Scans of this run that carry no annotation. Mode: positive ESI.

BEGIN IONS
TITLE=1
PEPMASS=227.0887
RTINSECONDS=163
209.0658 67
208.0634 267
199.0882 85
191.0574 64
190.0432 268
182.0789 68
181.0544 89
180.0655 556
165.0878 91
164.0727 147
162.0564 999
162.0193 97
156.0783 96
148.0816 64
148.0432 60
145.1089 58
144.0510 77
139.0097 64
135.0613 88
134.0596 167
133.0565 61
124.0742 70
122.0630 90
119.0906 69
112.0216 64
108.0615 69
106.0571 80
96.0036 59
END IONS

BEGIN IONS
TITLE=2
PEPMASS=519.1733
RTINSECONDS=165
377.1103 130
360.1067 47
359.0997 273
335.0636 131
318.0557 33
317.0551 326
293.0174 149
275.0080 201
258.0661 43
253.0607 214
236.0518 82
235.0489 999
233.0701 78
217.0382 189
215.0596 38
211.0124 133
199.0282 81
193.0024 570
174.9909 114
156.9824 68
END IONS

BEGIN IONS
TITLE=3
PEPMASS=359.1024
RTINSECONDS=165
275.0127 33
253.0597 68
235.0486 367
233.0684 74
219.0188 60
217.0387 59
216.0220 34
211.0124 219
199.0250 47
194.0018 36
193.0023 999
174.9928 147
165.0073 58
156.9806 123
101.0236 34
END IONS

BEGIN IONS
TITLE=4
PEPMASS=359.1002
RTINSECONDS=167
253.0600 59
236.0537 45
235.0486 370
233.0686 45
217.0405 74
216.0170 42
211.0134 204
199.0296 36
193.0025 999
174.9922 198
165.0047 47
156.9837 116
138.9724 30
END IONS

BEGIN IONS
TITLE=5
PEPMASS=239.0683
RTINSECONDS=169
235.0496 131
216.0196 102
211.0108 206
199.0235 36
197.0560 61
196.0533 30
195.1146 40
194.0043 46
193.0022 999
180.0993 38
179.1152 71
174.9920 231
165.0928 106
165.0069 199
161.0690 37
156.9823 179
156.0231 43
150.0916 39
146.9989 158
138.9742 34
137.0704 38
136.0788 32
119.0370 33
110.9820 36
102.0303 39
101.0251 235
101.0051 39
END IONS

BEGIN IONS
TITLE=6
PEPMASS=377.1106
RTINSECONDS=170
333.0201 95
308.9977 132
290.9799 120
272.9753 121
269.0909 84
243.1114 152
235.0861 76
235.0497 219
231.1167 83
229.0385 75
219.0579 119
217.0446 113
213.9814 100
208.9736 408
198.0784 87
193.0038 454
191.9710 80
190.9647 999
190.9217 103
180.9772 126
180.0721 127
174.9978 136
172.9558 265
162.9682 342
160.0743 69
144.9579 95
107.0904 70
101.0247 135
END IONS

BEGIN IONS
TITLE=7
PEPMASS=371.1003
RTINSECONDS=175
319.1333 109
265.0654 189
265.0321 106
257.0741 101
253.0658 165
249.0615 182
247.0525 382
237.0558 117
235.0487 630
233.0525 112
231.0580 155
226.0862 158
213.0761 157
211.0928 643
211.0153 208
210.0878 136
209.0759 184
203.0654 115
199.0333 167
194.0102 102
193.0015 999
179.1078 116
174.9927 111
166.0865 99
156.9843 133
150.0577 99
138.0673 103
101.0211 105
END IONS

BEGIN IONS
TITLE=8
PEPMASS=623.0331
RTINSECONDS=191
623.0317 999
558.0172 318
541.0094 129
540.0062 983
478.9763 41
477.9903 392
475.9928 208
457.9802 62
455.9872 215
415.9710 137
413.9791 134
395.9624 44
393.9713 201
373.9607 46
371.9692 37
361.1456 42
353.9604 74
351.9624 87
331.9527 142
329.9555 46
311.9508 46
291.9419 47
290.9285 47
289.9461 63
287.9447 56
269.9412 38
267.9398 55
125.9934 42
END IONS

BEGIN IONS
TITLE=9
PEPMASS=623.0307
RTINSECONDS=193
623.0324 971
559.0212 59
558.0165 372
541.0057 123
540.0077 999
478.9861 52
477.9882 363
475.9936 231
457.9804 75
455.9831 218
415.9719 161
413.9792 170
395.9690 64
393.9705 207
373.9525 39
353.9552 48
351.9585 116
331.9545 142
329.9601 52
311.9441 42
292.9242 37
291.9354 47
290.9268 50
289.9438 78
287.9509 59
269.9397 62
267.9391 39
125.9945 51
END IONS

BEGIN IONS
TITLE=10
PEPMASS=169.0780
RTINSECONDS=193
169.0767 999
167.0588 17
142.0646 48
141.0586 15
140.0489 9
136.0752 6
129.0483 7
116.0589 20
115.0563 160
109.0681 9
105.0321 20
95.0881 9
END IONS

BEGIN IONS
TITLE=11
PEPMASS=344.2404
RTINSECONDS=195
344.2422 314
328.0843 66
327.0801 97
319.1453 79
314.1180 94
310.0736 74
285.0753 68
273.0670 66
266.0683 72
243.0702 73
229.0760 90
219.0917 68
213.1023 65
197.0799 64
183.0721 91
170.0949 76
159.0869 88
157.0813 64
153.0737 68
148.0723 74
135.0727 68
128.1090 92
123.1163 133
112.0900 103
105.0372 97
102.0927 999
102.0620 125
101.0229 133
END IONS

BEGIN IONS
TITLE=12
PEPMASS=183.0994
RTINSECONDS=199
181.0631 289
168.0758 336
167.0664 362
148.0080 301
142.0646 525
137.0903 439
137.0250 538
136.0682 293
125.1178 293
125.0648 435
119.0866 392
115.0536 999
110.0968 383
109.0642 431
107.0897 693
97.0684 659
95.0409 353
END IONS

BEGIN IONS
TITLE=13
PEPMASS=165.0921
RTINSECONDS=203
151.0236 34
139.0601 166
138.0915 35
138.0558 999
137.9939 38
137.0477 32
135.0208 35
133.0343 38
131.0521 44
126.0393 42
123.0908 32
122.0748 39
121.0652 36
121.0298 140
119.0894 42
109.1026 106
107.0503 60
103.0579 50
END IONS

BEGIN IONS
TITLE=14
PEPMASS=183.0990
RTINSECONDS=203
168.0684 710
167.0569 368
156.0923 269
149.0454 227
126.0965 250
125.0887 233
123.0805 237
122.1083 246
122.0636 250
118.0324 243
115.0545 999
111.0801 237
109.0591 223
107.0851 519
99.0428 273
98.9869 296
97.0680 292
95.0873 394
END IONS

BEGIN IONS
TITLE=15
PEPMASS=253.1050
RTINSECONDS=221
233.1196 169
223.0806 101
219.0768 104
204.1019 201
193.0859 208
192.0747 168
191.1026 231
191.0690 335
179.0985 106
179.0678 111
178.0978 186
178.0659 421
177.0929 999
177.0590 409
176.1067 165
175.0753 149
163.0415 379
162.0922 101
150.0967 135
149.0970 181
135.0435 205
134.0937 139
133.1003 103
131.0874 208
121.0651 363
119.0878 184
107.0498 139
105.0724 100
END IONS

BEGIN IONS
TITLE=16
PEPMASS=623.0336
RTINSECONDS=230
623.0338 811
559.0215 43
558.0190 316
541.0096 114
540.0076 999
478.9803 38
477.9887 405
475.9941 207
457.9846 83
455.9886 187
416.9612 48
415.9725 134
413.9755 137
411.9746 50
395.9706 36
393.9722 262
391.9767 39
353.9584 43
351.9611 88
333.9503 43
331.9521 117
329.9590 39
291.9392 52
289.9446 82
287.9474 53
269.9404 47
204.9764 39
125.9925 54
END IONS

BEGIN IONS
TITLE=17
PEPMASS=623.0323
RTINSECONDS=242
623.0328 915
558.0189 352
541.0101 129
540.0057 999
478.9871 45
477.9885 346
475.9927 212
457.9845 64
455.9877 171
415.9740 135
413.9763 127
395.9648 40
393.9691 237
373.9651 47
353.9599 46
352.9400 35
351.9584 80
331.9551 112
329.9554 43
290.9311 48
289.9429 72
287.9458 37
269.9391 40
247.9335 34
125.9926 36
END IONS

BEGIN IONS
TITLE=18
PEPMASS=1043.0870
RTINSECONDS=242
1034.6013 65
1033.6016 156
1032.6008 315
1031.5944 501
1013.5960 44
540.2853 88
539.2817 292
538.2825 999
533.3217 61
520.2755 49
518.3043 48
517.2975 132
516.2975 515
500.2893 67
499.2920 197
498.2866 684
482.2735 64
481.2794 184
480.2765 569
464.2695 48
463.2689 171
462.2664 638
END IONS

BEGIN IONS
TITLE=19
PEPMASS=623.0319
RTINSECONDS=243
623.0308 985
559.0139 36
558.0171 331
541.0082 112
540.0051 999
478.9863 50
477.9885 396
475.9943 237
457.9812 68
455.9875 214
415.9717 140
413.9776 147
395.9661 46
393.9689 211
373.9619 39
353.9557 45
351.9578 88
333.9488 45
331.9532 123
329.9557 37
291.9391 39
289.9435 67
274.9313 36
269.9362 40
125.9933 41
END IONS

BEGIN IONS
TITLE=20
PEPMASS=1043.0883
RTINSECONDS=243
1034.5956 60
1033.6000 156
1032.5996 335
1032.4637 33
1031.5936 551
540.2790 101
539.2828 290
538.2800 999
533.3257 53
520.2717 69
518.2937 54
517.3002 174
516.2982 549
500.2907 84
499.2918 274
498.2885 832
482.2791 69
481.2797 191
480.2761 704
464.2663 93
463.2692 240
462.2660 763
337.2485 44
END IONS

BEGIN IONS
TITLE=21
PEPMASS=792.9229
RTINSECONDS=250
560.2564 36
554.2527 81
539.2825 76
538.2789 268
520.2614 89
518.2214 50
516.2977 41
502.2574 42
500.2192 86
500.1624 39
499.2920 55
498.2889 144
482.2722 36
481.2855 84
480.2760 277
464.2567 74
463.2662 303
462.2658 999
338.2470 40
337.2540 229
319.2365 50
227.1452 32
END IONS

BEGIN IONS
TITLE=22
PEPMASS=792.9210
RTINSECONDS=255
562.2646 34
560.2596 80
554.2482 67
540.2750 37
539.2913 81
539.2550 72
538.2812 343
520.2724 93
520.2368 42
516.2962 87
502.2606 34
501.2189 33
500.2168 113
499.2851 88
498.2856 251
481.2763 150
480.2762 309
464.2663 108
463.2684 298
462.2657 999
338.2526 45
337.2528 217
319.2408 54
END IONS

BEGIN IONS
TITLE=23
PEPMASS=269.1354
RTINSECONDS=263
269.1329 999
250.0592 215
249.0515 429
228.0985 120
227.0880 704
193.0841 186
193.0689 170
193.0394 105
185.0435 95
181.0862 152
165.0950 271
163.0763 141
154.1063 92
151.1122 92
151.0343 94
149.0272 91
148.0437 89
147.0855 134
137.0631 109
136.0890 99
135.0797 210
123.0433 134
119.0878 116
111.0821 105
109.0653 98
107.0902 123
107.0676 95
105.0710 92
END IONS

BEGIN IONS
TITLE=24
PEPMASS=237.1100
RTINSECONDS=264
237.1134 77
197.1320 71
195.1051 102
194.0811 224
184.0988 132
179.0719 127
176.0756 102
175.0711 278
165.0894 141
163.0733 231
161.0984 77
161.0639 84
159.1215 113
159.0308 250
158.9894 86
149.0623 91
147.0815 133
147.0399 77
141.0229 383
125.0230 77
123.0899 74
123.0484 125
123.0122 125
119.0844 108
117.0722 108
109.0674 89
105.0758 194
105.0359 999
END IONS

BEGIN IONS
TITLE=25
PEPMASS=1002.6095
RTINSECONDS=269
483.2954 45
482.2919 137
466.2822 93
465.2845 321
464.2813 999
END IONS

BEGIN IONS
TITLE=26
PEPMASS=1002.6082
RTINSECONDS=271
500.3020 31
483.2948 46
482.2919 144
466.2825 94
465.2848 318
464.2816 999
END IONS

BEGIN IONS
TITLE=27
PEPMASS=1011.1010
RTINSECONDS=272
1000.6201 57
999.6088 77
524.2887 76
523.2874 257
522.2863 853
516.2986 50
504.2733 98
501.3033 57
500.3003 136
498.2874 102
486.2615 41
484.2926 46
483.2980 142
482.2923 375
480.2798 97
466.2830 80
465.2854 301
464.2824 999
462.2660 154
END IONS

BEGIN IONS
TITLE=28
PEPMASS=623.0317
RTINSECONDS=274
623.0312 872
558.0179 334
541.0099 111
540.0060 999
478.9836 45
477.9901 415
475.9951 234
457.9813 67
455.9854 192
416.9580 33
415.9702 136
413.9776 152
395.9690 44
393.9713 234
373.9638 39
353.9561 51
352.9461 39
351.9599 109
333.9503 40
331.9521 133
329.9576 41
309.9506 34
291.9411 35
290.9292 46
289.9414 66
287.9476 45
269.9373 43
125.9919 34
END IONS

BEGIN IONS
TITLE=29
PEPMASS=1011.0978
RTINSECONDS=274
1000.6080 52
999.5997 72
524.2846 97
523.2872 242
522.2847 819
516.2982 67
504.2751 85
501.3056 56
500.3047 145
498.2849 100
486.2642 34
484.2963 39
483.2965 129
482.2926 388
480.2770 101
466.2828 108
465.2834 291
464.2809 999
462.2667 124
END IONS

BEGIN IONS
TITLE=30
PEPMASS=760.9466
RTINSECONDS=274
524.2828 53
523.2842 178
522.2847 594
505.2778 72
504.2740 257
500.3023 39
487.2654 81
486.2635 287
483.2960 50
482.2895 132
466.2813 71
465.2869 301
464.2819 999
462.2693 58
148.0058 31
END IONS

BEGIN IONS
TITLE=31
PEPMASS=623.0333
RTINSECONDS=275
623.0319 937
559.0244 37
558.0156 330
541.0088 107
540.0067 999
478.9892 54
477.9904 410
475.9934 235
457.9842 68
455.9864 179
415.9746 148
413.9764 167
395.9674 50
393.9707 224
373.9642 53
353.9553 52
352.9438 33
351.9578 82
349.9636 35
333.9509 34
331.9518 116
329.9557 41
292.9261 33
291.9389 42
290.9260 44
289.9440 75
287.9461 50
269.9366 39
END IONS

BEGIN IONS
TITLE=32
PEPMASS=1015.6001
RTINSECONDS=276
965.5060 38
524.2827 55
523.2880 104
522.2843 280
516.2961 34
505.2783 45
504.2742 101
500.3008 43
498.2854 102
487.2753 46
486.2642 107
483.3010 39
482.2934 160
481.2829 53
480.2789 178
466.2848 109
465.2858 329
464.2807 999
463.2697 137
462.2639 423
339.2673 40
337.2522 60
END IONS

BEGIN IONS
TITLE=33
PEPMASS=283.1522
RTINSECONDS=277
283.1520 260
281.1524 113
249.1478 412
242.1096 79
242.0640 92
241.1090 999
223.0864 88
222.0821 89
211.0969 224
208.0627 101
207.1405 431
198.0358 82
195.1000 249
182.0897 121
181.0863 318
181.0384 85
180.0782 160
179.1078 137
169.0757 82
165.1261 221
165.0957 293
153.0891 157
152.0767 155
149.0980 144
147.0831 80
123.1222 79
123.0792 96
109.0651 127
END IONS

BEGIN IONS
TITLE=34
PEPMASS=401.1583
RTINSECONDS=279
370.3124 60
370.1755 55
339.1444 59
326.1909 56
313.1432 65
287.1356 60
286.1793 71
285.1446 61
274.0699 53
263.1184 64
223.0784 101
198.0412 57
193.0923 66
191.0362 65
187.1108 70
177.0877 58
176.1547 57
169.1304 56
161.1238 64
159.1577 62
152.0742 53
130.0450 64
129.0552 68
121.1034 71
120.0543 152
119.0873 66
119.0509 999
111.0441 59
END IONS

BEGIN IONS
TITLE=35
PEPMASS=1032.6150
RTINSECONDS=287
501.3077 59
500.3025 181
483.2956 69
482.2922 252
466.2810 88
465.2849 295
464.2821 999
417.3369 66
399.3239 53
END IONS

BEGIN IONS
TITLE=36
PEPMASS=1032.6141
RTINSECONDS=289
501.3037 36
500.3049 155
497.2916 33
483.2963 76
482.2912 231
479.2808 33
466.2818 83
465.2851 305
464.2816 999
417.3341 50
399.3247 44
END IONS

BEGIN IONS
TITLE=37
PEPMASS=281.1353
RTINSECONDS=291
281.1354 707
263.1646 187
240.0906 87
239.0890 999
235.1718 176
231.0073 32
208.0615 34
197.0430 250
137.0953 41
END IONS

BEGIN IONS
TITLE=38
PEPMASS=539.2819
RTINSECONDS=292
282.1385 148
281.1349 999
239.0889 218
END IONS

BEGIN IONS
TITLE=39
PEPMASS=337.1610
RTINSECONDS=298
337.1595 569
335.1857 59
297.1193 44
296.1169 133
295.1138 999
293.1367 34
254.0711 104
253.0688 667
247.1571 42
193.0870 68
END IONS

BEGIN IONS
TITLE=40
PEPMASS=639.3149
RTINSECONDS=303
444.3458 33
335.1833 63
334.1731 92
333.1669 696
332.1541 178
331.1512 999
311.1819 60
297.1304 54
293.1734 32
293.1045 45
225.0709 54
END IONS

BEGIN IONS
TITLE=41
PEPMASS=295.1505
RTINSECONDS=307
295.1503 868
293.1609 37
255.0854 64
254.1083 111
253.1052 999
251.1255 33
245.0317 33
212.0614 39
211.0586 355
209.1166 101
193.1272 39
192.0692 77
191.1058 74
181.0488 34
153.0553 35
149.0198 41
133.1019 34
END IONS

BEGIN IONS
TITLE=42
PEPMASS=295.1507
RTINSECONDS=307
295.1502 814
293.1760 114
293.1480 66
255.1014 43
254.1071 99
253.1042 999
251.1248 101
212.0577 32
211.0593 193
209.1162 41
201.1203 36
192.0736 60
191.1067 58
178.0948 41
177.0934 174
164.0747 42
163.0790 39
149.0958 77
149.0273 33
END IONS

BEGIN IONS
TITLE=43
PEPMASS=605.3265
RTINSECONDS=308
334.1712 82
333.1655 335
332.1534 151
331.1497 656
297.1326 72
296.1536 168
295.1509 999
294.1752 31
293.1707 129
253.1045 150
END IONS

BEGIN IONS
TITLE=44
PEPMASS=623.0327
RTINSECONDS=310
623.0312 955
559.0231 54
558.0165 329
541.0041 144
540.0073 999
478.9917 53
477.9891 430
475.9888 234
457.9867 60
455.9870 213
415.9698 197
413.9706 148
393.9690 244
373.9685 52
363.1811 44
355.1599 45
353.9573 54
352.9441 51
351.9593 76
351.1762 71
333.1686 209
331.9559 107
331.1418 64
311.1759 69
295.1507 67
289.9388 64
281.1349 63
247.9357 44
END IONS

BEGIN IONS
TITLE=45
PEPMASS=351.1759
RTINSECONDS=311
351.1756 640
349.1915 76
311.1148 39
310.1323 123
309.1288 999
308.1825 65
308.1515 38
307.1496 53
291.1779 107
290.1741 364
268.0862 57
267.0826 465
263.1844 143
262.1796 838
208.1689 73
END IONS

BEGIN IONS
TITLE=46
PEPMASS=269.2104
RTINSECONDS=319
226.1170 95
225.1128 440
209.0803 76
196.1415 127
195.1386 999
181.0669 41
179.1070 173
169.0877 32
139.0767 34
END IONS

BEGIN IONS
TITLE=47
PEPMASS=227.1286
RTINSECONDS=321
225.1171 108
186.1091 55
182.1054 65
181.1004 87
180.0154 54
179.1062 55
173.1436 43
168.0775 50
167.0737 356
166.0717 72
163.1193 67
157.1033 42
151.0348 43
141.0763 112
140.0801 127
139.0757 999
139.0395 58
135.1194 59
129.0573 70
125.0707 67
123.0853 167
121.1025 76
121.0616 73
111.0809 207
111.0480 203
97.0671 215
95.0848 56
95.0684 46
END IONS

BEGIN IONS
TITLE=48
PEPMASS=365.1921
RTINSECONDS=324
365.1918 786
363.2161 113
324.1497 228
323.1461 999
321.1679 50
282.1071 69
281.0984 561
END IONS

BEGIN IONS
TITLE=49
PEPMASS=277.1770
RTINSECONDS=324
277.1761 999
275.2505 193
259.1378 64
257.1127 82
245.0805 63
243.0945 106
237.1068 76
235.0961 134
233.0880 118
223.0959 124
218.1588 104
217.0923 100
202.0872 66
199.0822 63
198.1285 76
191.0888 107
187.1125 62
179.0825 63
177.1542 62
175.1107 70
174.9879 72
173.0988 64
162.1272 86
149.1028 78
135.1034 116
134.1002 70
127.0754 85
120.0899 66
END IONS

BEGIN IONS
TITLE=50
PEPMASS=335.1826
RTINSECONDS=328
335.1792 402
333.1950 178
333.1694 231
319.2122 159
318.2044 848
301.2012 151
300.1981 999
295.1375 189
295.1151 134
293.1390 102
293.1073 102
293.0909 103
288.1892 122
277.1652 101
276.1554 230
274.1920 81
270.1534 104
260.1617 222
260.1334 86
258.1491 273
253.0721 76
233.1537 101
219.1264 141
189.0321 115
178.0859 384
171.0278 106
150.0584 280
115.0427 74
END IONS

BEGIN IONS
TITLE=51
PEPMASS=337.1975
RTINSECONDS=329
337.2023 999
335.2990 104
335.2214 198
335.1725 200
319.2082 259
318.2031 938
301.2073 181
301.1687 123
300.1916 827
297.1314 675
295.1546 182
295.1174 230
293.1285 119
276.1617 311
275.1467 122
260.1797 106
259.1562 98
258.1482 710
255.0832 294
253.0654 136
236.0991 96
219.1019 130
209.0777 190
205.0723 114
178.0926 245
176.0704 138
161.0956 93
150.0576 132
END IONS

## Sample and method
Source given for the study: animalia
Instrument: maXis
Preparation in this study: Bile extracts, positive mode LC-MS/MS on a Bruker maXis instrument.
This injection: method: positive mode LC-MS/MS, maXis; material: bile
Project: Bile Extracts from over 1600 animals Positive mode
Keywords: Bile Acids, Animals, Bile Salts
